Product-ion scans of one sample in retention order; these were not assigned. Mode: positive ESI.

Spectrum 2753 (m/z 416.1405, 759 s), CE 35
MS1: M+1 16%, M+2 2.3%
284.0490 100
285.0779 10
152.0735 5

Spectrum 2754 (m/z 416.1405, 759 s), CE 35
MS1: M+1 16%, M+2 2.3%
284.0977 100
285.1583 11
152.0638 4

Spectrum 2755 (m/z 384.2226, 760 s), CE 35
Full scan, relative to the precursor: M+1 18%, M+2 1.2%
132.0867 100
253.0033 2

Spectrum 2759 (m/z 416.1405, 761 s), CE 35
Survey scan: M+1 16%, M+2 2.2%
284.0823 100
285.0950 8
152.1187 5

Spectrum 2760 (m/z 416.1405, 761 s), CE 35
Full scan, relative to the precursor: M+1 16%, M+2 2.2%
284.0674 100
285.0687 13
152.1133 4

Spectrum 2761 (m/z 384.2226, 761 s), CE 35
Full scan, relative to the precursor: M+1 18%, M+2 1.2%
132.0492 100
253.0138 2

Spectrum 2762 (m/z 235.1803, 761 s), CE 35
86.0389 100

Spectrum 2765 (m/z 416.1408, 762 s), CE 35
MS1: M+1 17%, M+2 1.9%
284.1449 100
285.1011 6
152.1184 5

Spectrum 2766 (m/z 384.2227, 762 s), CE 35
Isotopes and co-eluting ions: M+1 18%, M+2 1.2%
132.0278 100
252.8722 2

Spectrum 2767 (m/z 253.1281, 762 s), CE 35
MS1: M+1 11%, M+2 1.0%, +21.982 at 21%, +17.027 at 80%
163.0443 100
144.9617 44
217.0008 21
198.9895 18
127.1183 16
85.0987 9
168.9916 6
235.0112 5
91.1030 4
157.0756 4
97.0486 2

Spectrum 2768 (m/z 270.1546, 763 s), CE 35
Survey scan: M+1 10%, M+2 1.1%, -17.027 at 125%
252.9897 100
252.3012 14

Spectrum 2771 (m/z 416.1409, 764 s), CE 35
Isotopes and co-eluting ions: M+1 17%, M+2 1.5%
284.0539 100
285.0884 8
152.0327 5

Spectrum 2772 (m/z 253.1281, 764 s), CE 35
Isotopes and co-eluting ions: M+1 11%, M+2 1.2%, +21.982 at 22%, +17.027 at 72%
162.8992 100
145.0496 38
216.8750 22
198.9892 17
127.0390 14
85.0460 8
168.9724 6
90.9135 5
235.0689 4
157.1677 3
97.0861 3

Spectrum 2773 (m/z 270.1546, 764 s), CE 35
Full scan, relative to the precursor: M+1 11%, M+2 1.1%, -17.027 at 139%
252.8642 100

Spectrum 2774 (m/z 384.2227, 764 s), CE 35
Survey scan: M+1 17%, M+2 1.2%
132.0645 100
253.0538 2

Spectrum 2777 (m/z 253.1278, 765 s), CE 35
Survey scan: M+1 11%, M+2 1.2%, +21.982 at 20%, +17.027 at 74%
162.8749 100
144.9779 40
217.0931 16
198.9706 15
127.0184 13
85.0271 8
169.0446 6
90.9790 5
235.0071 5
157.0811 3
97.1293 3

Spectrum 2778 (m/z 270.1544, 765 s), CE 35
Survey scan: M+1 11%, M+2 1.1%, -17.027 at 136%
252.9323 100

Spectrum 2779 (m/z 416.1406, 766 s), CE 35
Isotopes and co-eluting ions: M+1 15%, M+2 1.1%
284.0988 100
285.0998 8
152.0327 6

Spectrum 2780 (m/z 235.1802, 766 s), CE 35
86.0373 100

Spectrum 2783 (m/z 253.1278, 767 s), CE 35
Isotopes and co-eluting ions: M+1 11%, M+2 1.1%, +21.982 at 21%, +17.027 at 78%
162.8649 100
145.0660 36
216.8616 20
198.9441 16
127.0340 12
85.1060 7
168.9885 6
90.9726 5
136.0652 4
234.9987 4
157.0701 3
97.0421 3

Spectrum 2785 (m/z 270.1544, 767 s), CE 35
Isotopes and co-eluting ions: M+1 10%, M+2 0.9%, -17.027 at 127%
252.8719 100

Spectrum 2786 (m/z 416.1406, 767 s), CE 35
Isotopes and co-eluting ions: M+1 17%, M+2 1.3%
284.0674 100
152.0779 6

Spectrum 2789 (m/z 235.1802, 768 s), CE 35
86.0387 100
87.0621 5

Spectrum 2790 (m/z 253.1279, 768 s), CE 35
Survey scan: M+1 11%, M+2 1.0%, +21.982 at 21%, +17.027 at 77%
162.8832 100
145.0594 36
136.0600 21
216.9652 18
199.1207 16
127.0115 13
85.0484 7
90.8794 6
168.9504 6
235.0206 6
157.0533 4
207.1001 3
97.0813 2
234.0310 2

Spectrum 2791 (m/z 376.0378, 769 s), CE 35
307.9914 100

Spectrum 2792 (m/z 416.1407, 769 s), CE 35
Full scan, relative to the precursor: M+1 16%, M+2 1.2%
284.0510 100
152.1155 5

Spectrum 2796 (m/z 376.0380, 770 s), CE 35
307.9539 100
308.9229 3

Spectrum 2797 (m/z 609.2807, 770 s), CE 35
397.2687 100
448.2220 98
577.2087 24
449.2178 22
398.2769 21
195.0848 19
365.2415 14
395.2044 13
436.1782 12
368.1261 12
236.1334 8
578.2347 8
396.3109 7
366.2664 5
174.1523 4
224.1056 3
434.2290 3
369.1733 3
336.1965 3
348.1998 2
592.2222 2
192.1334 2
380.3589 2
591.1780 2

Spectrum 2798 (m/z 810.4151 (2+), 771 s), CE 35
736.4635 100
679.9424 47
1164.5212 23
787.9952 17
665.9583 15
722.4954 14
1065.3726 10
1221.4314 10
1165.6028 7
801.6463 6
994.3727 5
727.5745 4
793.5076 4
792.8120 3
308.1759 3
1222.4918 2
1066.4937 2

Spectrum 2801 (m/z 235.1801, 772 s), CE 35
86.0394 100
87.1264 5

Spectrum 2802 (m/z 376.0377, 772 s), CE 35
307.9592 100
308.9517 5

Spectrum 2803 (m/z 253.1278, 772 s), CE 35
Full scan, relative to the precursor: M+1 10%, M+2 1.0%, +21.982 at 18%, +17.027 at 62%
162.8396 100
136.0477 95
144.9865 37
199.0097 21
216.9988 16
126.9941 10
91.0317 9
85.0335 9
137.0654 7
169.0951 6
157.0496 5
234.9261 5
97.0825 3

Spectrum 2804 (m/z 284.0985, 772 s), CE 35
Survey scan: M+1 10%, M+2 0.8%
152.0595 100

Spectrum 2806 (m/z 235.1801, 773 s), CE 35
86.0191 100
87.0746 5

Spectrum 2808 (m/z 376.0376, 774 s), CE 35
307.9285 100
308.9781 7

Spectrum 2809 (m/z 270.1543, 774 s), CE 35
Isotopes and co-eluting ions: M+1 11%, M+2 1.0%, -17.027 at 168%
253.0324 100
155.0296 3

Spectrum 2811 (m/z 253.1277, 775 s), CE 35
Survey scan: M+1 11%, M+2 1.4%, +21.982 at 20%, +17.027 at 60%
162.9456 100
145.0323 38
136.0235 25
216.9235 20
199.1346 19
90.9632 12
127.0503 12
85.0526 8
168.9455 8
157.0356 5
235.0726 4
97.1009 3

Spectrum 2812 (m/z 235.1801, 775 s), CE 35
86.0405 100
87.0630 5

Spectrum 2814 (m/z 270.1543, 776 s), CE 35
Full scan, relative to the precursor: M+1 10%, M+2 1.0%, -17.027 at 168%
252.9066 100

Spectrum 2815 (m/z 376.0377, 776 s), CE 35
307.9636 100

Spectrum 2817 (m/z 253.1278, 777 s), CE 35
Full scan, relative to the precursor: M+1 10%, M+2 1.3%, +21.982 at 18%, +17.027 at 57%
163.1020 100
145.0419 43
199.0313 29
216.9391 21
90.8744 15
127.0315 14
169.0455 9
85.1143 9
136.0436 9
157.1348 7
235.0278 5
97.0488 3
216.2510 3

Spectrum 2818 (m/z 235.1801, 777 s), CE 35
86.0242 100
87.0752 5

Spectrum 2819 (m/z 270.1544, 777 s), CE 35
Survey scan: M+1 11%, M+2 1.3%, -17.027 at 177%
252.8616 100

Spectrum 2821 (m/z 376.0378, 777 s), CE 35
307.9361 100

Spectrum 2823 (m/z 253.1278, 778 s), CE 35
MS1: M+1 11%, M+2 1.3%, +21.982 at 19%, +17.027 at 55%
163.0635 100
144.9909 46
199.0523 28
216.8581 25
127.0105 14
91.0600 12
85.0321 9
168.9862 9
157.1041 6
235.0843 5
97.1284 3
136.1506 3

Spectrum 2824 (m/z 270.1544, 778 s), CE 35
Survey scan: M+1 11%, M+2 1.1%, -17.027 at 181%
252.8447 100

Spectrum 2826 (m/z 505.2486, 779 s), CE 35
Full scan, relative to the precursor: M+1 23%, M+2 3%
252.9791 100
414.8534 24
324.8611 7
163.0241 7
414.0895 6
199.0654 3
307.0290 2
217.0284 2

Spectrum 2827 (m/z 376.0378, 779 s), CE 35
307.9860 100

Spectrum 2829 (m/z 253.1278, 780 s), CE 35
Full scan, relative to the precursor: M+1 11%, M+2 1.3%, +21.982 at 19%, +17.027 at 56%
162.8847 100
145.0295 39
199.0353 24
216.9400 21
90.9156 14
127.0670 11
85.0096 9
168.9636 7
157.0474 5
235.1748 4
97.0966 3

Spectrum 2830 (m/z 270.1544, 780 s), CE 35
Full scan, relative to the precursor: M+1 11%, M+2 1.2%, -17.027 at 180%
252.8489 100

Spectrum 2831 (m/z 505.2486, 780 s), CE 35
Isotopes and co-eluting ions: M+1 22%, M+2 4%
252.9221 100
414.8255 17
414.0805 6
162.9901 5
324.8757 4
199.0267 2

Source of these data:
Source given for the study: Cucurbita maxima
Instrument: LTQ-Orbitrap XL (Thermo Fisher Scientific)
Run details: treatment: raw; tissue: fruit; isolate: KDRI2022_SE67_CM0001
Dataset: LC-MS analysis of boiled squash
